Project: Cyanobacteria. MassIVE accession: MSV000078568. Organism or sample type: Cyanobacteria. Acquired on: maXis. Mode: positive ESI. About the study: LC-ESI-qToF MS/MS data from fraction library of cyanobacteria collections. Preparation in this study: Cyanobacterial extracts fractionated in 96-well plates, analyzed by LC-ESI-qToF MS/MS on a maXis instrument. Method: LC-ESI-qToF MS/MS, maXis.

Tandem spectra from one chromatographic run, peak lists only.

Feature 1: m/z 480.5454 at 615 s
# strong (> 25 %)
480.547 413.266
# medium (5–25 %)
478.334 440.259 431.265 415.271 414.268 412.350 394.256 301.144 191.044 189.016
# weak (≤ 5 %)
312.761 240.061

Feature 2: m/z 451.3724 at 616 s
# strong (> 25 %)
413.266
# medium (5–25 %)
451.372 448.869 414.272
# weak (≤ 5 %)
426.223 393.857 371.165 338.370 303.697 298.974 255.159 189.012 180.993 178.163

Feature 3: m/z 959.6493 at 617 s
# strong (> 25 %)
569.379 414.268 413.267
# medium (5–25 %)
959.658 955.559 619.347 570.386 457.256 454.289 415.275 345.127 301.139 271.173
# weak (≤ 5 %)
571.385

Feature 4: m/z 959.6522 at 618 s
# strong (> 25 %)
569.378 413.265
# medium (5–25 %)
619.358 571.382 570.384 415.274 414.268 362.929 342.217 301.142 226.952
# weak (≤ 5 %)
571.451 354.270 345.125

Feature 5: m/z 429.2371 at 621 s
# strong (> 25 %)
226.952
# medium (5–25 %)
429.242 427.363 427.300 360.326 334.316 265.946 251.177 228.963 171.125 158.965 150.121 124.045 90.980

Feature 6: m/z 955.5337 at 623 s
# strong (> 25 %)
955.534 569.379 413.265
# medium (5–25 %)
953.678 570.384 539.279 521.277 439.247 414.268 301.144 226.953
# weak (≤ 5 %)
938.520 597.293 429.270

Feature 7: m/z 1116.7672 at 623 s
# strong (> 25 %)
570.385 569.379
# medium (5–25 %)
1094.472 1072.674 999.098 893.793 850.812 575.417 572.409 458.268 427.165 317.787 294.954 226.954

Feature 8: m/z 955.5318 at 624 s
# strong (> 25 %)
955.537 569.378 413.267
# medium (5–25 %)
632.388 570.382 539.281 440.246 439.242 414.271 301.139
# weak (≤ 5 %)
540.293 457.251 415.280 320.872

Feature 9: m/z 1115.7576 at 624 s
# strong (> 25 %)
570.382 569.379 226.952
# medium (5–25 %)
1111.882 1107.685 1080.318 848.767 830.811 571.395 570.473 566.900 443.861 386.794 362.928

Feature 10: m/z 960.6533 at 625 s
# strong (> 25 %)
569.379 414.272 413.267
# medium (5–25 %)
957.539 956.546 570.390 457.250 415.275 301.141 226.952
# weak (≤ 5 %)
960.655 958.543 310.948 302.162

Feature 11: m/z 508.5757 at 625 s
# strong (> 25 %)
508.580 505.351
# medium (5–25 %)
506.345 492.553 490.232 445.334 413.262 369.912 329.243 313.322 306.895 268.144 256.306 158.961

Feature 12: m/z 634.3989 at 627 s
# strong (> 25 %)
634.403 569.381 561.287 493.291 430.914 366.188 362.930 239.089 226.950 224.166
# medium (5–25 %)
632.468 563.301 562.289 460.230

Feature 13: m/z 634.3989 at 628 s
# strong (> 25 %)
634.407 569.386 561.285 430.912 366.194 362.928 239.090 226.952 224.164
# medium (5–25 %)
632.451 564.296 563.286 562.299 158.966

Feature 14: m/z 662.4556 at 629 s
# strong (> 25 %)
662.462 435.255 434.253 374.230
# medium (5–25 %)
375.236 330.240
# weak (≤ 5 %)
436.257 356.223 331.246 252.880

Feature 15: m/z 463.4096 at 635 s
# strong (> 25 %)
463.409 460.305 460.254 305.871 256.935 226.950 158.963
# medium (5–25 %)
397.791 389.919 367.262 326.872 270.307 231.873 122.925

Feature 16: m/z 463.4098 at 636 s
# strong (> 25 %)
463.404 340.203 321.209 226.949 175.915
# medium (5–25 %)
461.345 430.924 324.162 270.315 235.932 207.959 158.973 128.080 102.083

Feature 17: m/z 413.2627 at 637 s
# strong (> 25 %)
413.265
# medium (5–25 %)
352.244 301.139
# weak (≤ 5 %)
411.483 411.306 369.947 349.700 345.096 344.790 232.121 226.948 217.208 167.113 107.107

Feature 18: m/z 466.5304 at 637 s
# strong (> 25 %)
466.535
# weak (≤ 5 %)
464.738 464.310 463.362 446.378 421.001 402.816 365.965 253.883 242.280 226.950 214.257 195.063 142.126

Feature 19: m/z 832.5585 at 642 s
# strong (> 25 %)
832.562 633.391 632.387
# medium (5–25 %)
634.395 409.260 378.193 282.168 226.951
# weak (≤ 5 %)
588.409 441.299 377.205 246.110 228.964 198.145

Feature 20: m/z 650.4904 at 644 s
# strong (> 25 %)
650.491 648.471 422.289
# medium (5–25 %)
647.423 632.660 525.426 447.897 423.293 404.272 242.921 234.181 207.156 158.963 156.107

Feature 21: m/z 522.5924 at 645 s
# strong (> 25 %)
522.596
# medium (5–25 %)
320.859 184.888
# weak (≤ 5 %)
520.577 519.561 519.387 515.328 492.259 271.315 270.315 252.226 217.900 195.911 156.984

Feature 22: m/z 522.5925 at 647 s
# strong (> 25 %)
522.598
# medium (5–25 %)
520.575 184.888
# weak (≤ 5 %)
502.876 456.850 453.886 441.296 407.386 388.861 320.862 298.706 270.318 268.300 252.878

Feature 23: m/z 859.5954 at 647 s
# strong (> 25 %)
442.301 441.296
# medium (5–25 %)
844.745 780.761 583.885 498.906 443.307 439.507 438.503 401.052 388.847 315.159 226.953 158.967

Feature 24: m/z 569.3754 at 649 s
# strong (> 25 %)
569.375 430.908 362.924 226.952 158.964
# medium (5–25 %)
567.387 566.412 533.327 457.262 431.917 363.967 363.932 294.938 285.143

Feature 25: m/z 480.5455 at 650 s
# strong (> 25 %)
480.546 441.298
# medium (5–25 %)
477.350 471.316 442.307 441.825 437.348 409.412 403.965 393.283 378.350 230.191 228.263 228.239

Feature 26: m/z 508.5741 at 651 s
# strong (> 25 %)
508.579
# medium (5–25 %)
506.565 506.444 506.350 505.352 493.857 474.318 442.304 441.298 439.154 295.201 284.303 226.957 158.961

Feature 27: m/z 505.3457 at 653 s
# strong (> 25 %)
505.348 503.306 441.297 256.264 252.874 226.954
# medium (5–25 %)
503.822 468.421 445.389 442.287 439.490 409.723 240.277 184.887

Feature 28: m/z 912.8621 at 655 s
# strong (> 25 %)
495.563 494.565 226.952
# medium (5–25 %)
633.390 558.348 552.227 496.572 430.908 419.266 413.244 371.157 362.918 294.938 252.875

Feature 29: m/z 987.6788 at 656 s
# strong (> 25 %)
570.394 569.385 442.299 441.296
# medium (5–25 %)
987.676 984.718 956.008 825.564 745.493 480.553 459.319 306.176 293.119 267.066

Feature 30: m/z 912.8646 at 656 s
# strong (> 25 %)
495.571 494.566
# medium (5–25 %)
706.830 497.567 441.318 441.288 430.916 373.189 322.331 307.903 227.951 226.953 190.792 188.137
